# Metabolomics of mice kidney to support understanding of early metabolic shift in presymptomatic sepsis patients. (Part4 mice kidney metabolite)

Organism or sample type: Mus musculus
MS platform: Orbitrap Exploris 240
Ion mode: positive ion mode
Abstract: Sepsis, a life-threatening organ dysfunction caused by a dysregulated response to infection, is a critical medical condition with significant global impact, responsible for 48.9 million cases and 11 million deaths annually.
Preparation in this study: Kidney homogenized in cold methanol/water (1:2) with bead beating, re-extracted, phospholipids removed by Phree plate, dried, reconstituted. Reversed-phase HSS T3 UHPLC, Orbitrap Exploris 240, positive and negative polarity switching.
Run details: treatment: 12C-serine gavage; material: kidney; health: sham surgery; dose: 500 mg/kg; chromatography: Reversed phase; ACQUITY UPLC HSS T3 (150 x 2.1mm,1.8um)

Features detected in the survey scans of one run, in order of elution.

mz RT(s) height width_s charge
278.117 357 8.3e5 3 -
552.969 357 7.8e5 3 3
386.213 357 6.7e5 3 -
313.122 357 6.3e5 3 -
237.123 357 4.5e5 3 -
300.099 357 3.9e5 3 -
595.984 357 3.4e5 3 3
755.078 357 3.3e5 3 3
474.754 357 3.2e5 3 -
394.744 357 3.1e5 3 -
566.560 357 2.3e5 3 -
388.219 357 2.3e5 3 -
428.287 357 2.2e5 3 -
828.950 357 2.1e5 3 -
288.192 358 1.1e6 3 -
426.235 358 3.9e5 3 -
310.174 358 3.5e5 3 -
199.144 358 3.1e5 3 -
842.460 358 2.2e5 3 -
373.281 358 2.0e5 5 -
406.243 359 1.1e6 3 2
336.203 359 8.5e5 3 -
351.693 359 7.8e5 3 2
361.198 359 7.8e5 3 -
473.572 359 6.8e5 3 3
831.421 359 6.6e5 3 1
293.190 359 6.0e5 3 2
246.145 359 4.9e5 3 -
680.292 359 4.6e5 3 -
467.961 359 4.3e5 2 3
460.276 359 4.1e5 3 -
735.390 359 3.1e5 3 3
853.403 359 3.0e5 3 1
425.251 359 2.9e5 3 -
334.161 359 2.2e5 3 -
268.127 359 2.2e5 3 -
165.112 359 2.1e5 3 -
842.210 359 2.1e5 3 -
416.214 359 2.0e5 3 -
702.379 359 2.0e5 3 -
429.242 359 1.6e6 3 3
335.188 359 5.7e5 3 -
283.126 359 4.8e5 3 -
542.042 359 4.6e5 3 -
709.855 359 4.6e5 3 2
610.320 359 3.6e5 3 2
488.319 359 2.6e5 2 -
601.335 359 2.1e5 3 -
290.171 359 2.1e5 3 -
225.121 360 2.1e6 3 -
254.094 360 1.7e6 3 1
462.238 360 1.6e6 3 1
658.341 360 8.8e5 3 3
255.132 360 8.1e5 3 -
580.620 360 6.1e5 3 3
722.388 360 4.9e5 3 -
541.792 360 3.3e5 3 2
215.139 360 3.1e5 3 -
574.309 360 3.0e5 2 -
722.722 360 2.8e5 3 -
332.218 360 2.6e5 4 -
120.065 360 2.0e5 3 -
364.755 361 1.6e6 3 2
661.877 361 7.3e5 3 2
256.175 361 6.7e5 3 -
359.229 361 5.1e5 3 -
133.086 361 4.9e5 3 -
446.243 361 4.9e5 3 2
274.213 361 4.6e5 2 -
476.624 361 4.4e5 2 3
251.106 361 3.9e5 3 -
714.433 361 3.9e5 2 -
651.013 361 3.8e5 3 3
533.257 361 3.5e5 3 2
496.241 361 2.6e5 3 -
538.810 361 1.3e6 3 2
267.134 361 1.1e6 3 -
219.134 361 7.9e5 3 -
317.179 361 7.8e5 3 3
304.187 361 5.1e5 3 -
229.118 361 4.1e5 3 -
269.111 361 3.2e5 3 -
201.123 361 3.0e5 3 -
326.169 361 2.8e5 3 -
625.859 361 2.7e5 3 -
381.211 361 2.5e5 3 -
178.134 361 2.2e5 3 -
625.608 361 2.0e5 3 2
302.207 362 8.6e5 3 1
677.012 362 5.3e5 3 3
616.666 362 5.1e5 3 3
719.048 362 5.0e5 3 3
648.689 362 4.4e5 3 3
653.796 362 4.3e5 3 -
526.362 362 3.9e5 4 2
351.243 362 3.5e5 4 3
581.870 362 3.4e5 3 -
171.113 362 3.0e5 3 -
401.287 362 2.8e5 3 -
728.873 362 2.4e5 3 -
